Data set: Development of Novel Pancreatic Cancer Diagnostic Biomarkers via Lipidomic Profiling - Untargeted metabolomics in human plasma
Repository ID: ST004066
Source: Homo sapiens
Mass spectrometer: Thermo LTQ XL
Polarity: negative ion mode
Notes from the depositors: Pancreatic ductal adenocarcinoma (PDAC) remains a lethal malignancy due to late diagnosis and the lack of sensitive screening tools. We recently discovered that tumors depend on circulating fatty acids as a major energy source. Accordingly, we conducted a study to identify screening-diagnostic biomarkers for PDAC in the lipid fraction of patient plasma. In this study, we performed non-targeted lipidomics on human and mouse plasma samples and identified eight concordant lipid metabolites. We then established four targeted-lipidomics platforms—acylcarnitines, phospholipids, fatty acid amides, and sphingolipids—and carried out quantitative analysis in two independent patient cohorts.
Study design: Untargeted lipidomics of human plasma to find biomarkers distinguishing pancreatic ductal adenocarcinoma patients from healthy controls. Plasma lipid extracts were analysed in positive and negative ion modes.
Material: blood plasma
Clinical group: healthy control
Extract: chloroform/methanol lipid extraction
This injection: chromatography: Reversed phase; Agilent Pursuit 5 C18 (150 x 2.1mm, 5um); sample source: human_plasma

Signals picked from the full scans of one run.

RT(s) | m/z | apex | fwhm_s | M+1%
157 | 158.978 | 5.0e4 | 5 | -
160 | 232.914 | 6.1e4 | 13 | -
161 | 481.279 | 9.5e4 | 5 | -
164 | 265.147 | 2.7e5 | 8 | -
164 | 187.025 | 1.5e5 | 21 | -
168 | 233.154 | 2.7e5 | 8 | -
171 | 112.985 | 1.1e6 | 85 | -
171 | 91.004 | 5.2e5 | 12 | -
171 | 174.956 | 3.3e5 | 61 | -
171 | 180.972 | 1.9e5 | 45 | -
171 | 297.152 | 1.5e5 | 12 | -
171 | 170.944 | 1.2e5 | 40 | -
171 | 238.931 | 1.1e5 | 26 | -
171 | 140.986 | 1.1e5 | 31 | -
171 | 158.978 | 9.7e4 | 12 | -
171 | 242.943 | 9.4e4 | 38 | -
171 | 232.914 | 8.5e4 | 4 | -
171 | 201.149 | 1.0e5 | 40 | -
175 | 215.164 | 8.7e4 | 35 | -
183 | 311.167 | 3.9e5 | 10 | -
183 | 239.066 | 1.8e5 | 3 | -
183 | 321.173 | 8.0e4 | 4 | -
187 | 187.032 | 1.1e5 | 8 | -
187 | 187.133 | 9.7e4 | 26 | -
193 | 391.295 | 6.0e6 | 6 | 25
193 | 427.271 | 1.7e6 | 6 | 25
193 | 459.282 | 2.7e5 | 8 | -
193 | 449.254 | 2.1e5 | 8 | -
193 | 454.291 | 2.1e5 | 5 | -
196 | 437.289 | 1.2e5 | 7 | -
198 | 325.183 | 4.1e5 | 10 | 19
198 | 241.180 | 7.2e4 | 4 | -
199 | 293.178 | 2.6e5 | 6 | -
201 | 250.144 | 1.0e6 | 6 | 15
201 | 164.927 | 6.0e4 | 3 | -
201 | 104.954 | 7.2e4 | 19 | -
202 | 170.944 | 5.5e4 | 3 | -
203 | 187.034 | 8.6e4 | 5 | -
205 | 180.972 | 1.9e5 | 24 | -
205 | 229.180 | 1.7e5 | 59 | -
205 | 248.960 | 1.1e5 | 18 | -
206 | 323.170 | 6.8e5 | 4 | -
206 | 313.141 | 4.9e5 | 4 | -
206 | 315.139 | 1.7e5 | 4 | -
206 | 277.165 | 1.5e5 | 5 | -
206 | 297.242 | 9.9e4 | 43 | -
210 | 339.199 | 4.1e5 | 8 | 20
213 | 321.218 | 5.6e4 | 3 | -
213 | 243.196 | 1.8e5 | 53 | -
217 | 512.297 | 6.0e5 | 5 | 24
217 | 257.211 | 2.6e5 | 35 | -
217 | 586.313 | 2.2e5 | 5 | -
217 | 502.269 | 1.1e5 | 3 | -
217 | 145.087 | 7.6e4 | 14 | -
217 | 283.227 | 7.3e4 | 14 | -
220 | 498.261 | 1.5e5 | 5 | -
221 | 562.313 | 1.3e5 | 6 | -
221 | 474.261 | 1.0e5 | 2 | -
223 | 321.209 | 8.9e4 | 2 | -
224 | 269.211 | 7.9e4 | 19 | -
224 | 473.280 | 8.7e5 | 6 | 30
225 | 378.240 | 1.3e5 | 5 | -
226 | 538.313 | 5.1e5 | 6 | 29
227 | 173.118 | 1.7e5 | 105 | -
227 | 450.261 | 8.5e4 | 3 | -
228 | 271.227 | 2.4e5 | 42 | -
228 | 187.133 | 1.1e5 | 31 | -
228 | 215.165 | 8.5e4 | 37 | -
228 | 201.149 | 1.1e5 | 50 | -
231 | 249.148 | 2.0e5 | 5 | -
232 | 285.242 | 2.6e5 | 32 | -
232 | 612.328 | 1.9e5 | 4 | -
233 | 524.276 | 4.4e5 | 5 | 29
233 | 588.328 | 2.7e5 | 5 | 32
235 | 500.276 | 2.6e5 | 5 | -
236 | 564.327 | 1.5e6 | 6 | 29
236 | 554.300 | 9.7e4 | 5 | -
237 | 476.277 | 8.3e5 | 5 | 24
239 | 159.102 | 6.0e4 | 9 | -
241 | 379.232 | 2.2e5 | 4 | -
241 | 530.300 | 1.3e5 | 13 | -
242 | 145.087 | 6.0e4 | 9 | -
242 | 215.164 | 6.7e4 | 8 | -
243 | 299.258 | 2.5e5 | 28 | -
245 | 590.344 | 1.3e5 | 3 | -
245 | 566.344 | 9.7e4 | 3 | -
249 | 480.308 | 4.2e4 | 4 | -
249 | 540.329 | 2.8e6 | 7 | 27
249 | 452.276 | 4.6e5 | 5 | 21
252 | 145.087 | 6.8e4 | 5 | -
252 | 159.102 | 5.7e4 | 6 | -
253 | 297.243 | 1.3e5 | 6 | -
255 | 566.344 | 1.2e6 | 5 | 28
255 | 478.292 | 3.2e5 | 4 | -
255 | 173.118 | 1.6e5 | 22 | -
255 | 556.315 | 9.1e4 | 3 | -
255 | 201.149 | 7.9e4 | 21 | -
255 | 301.216 | 2.6e5 | 4 | -
255 | 187.133 | 9.7e4 | 6 | -
255 | 229.180 | 9.0e4 | 21 | -
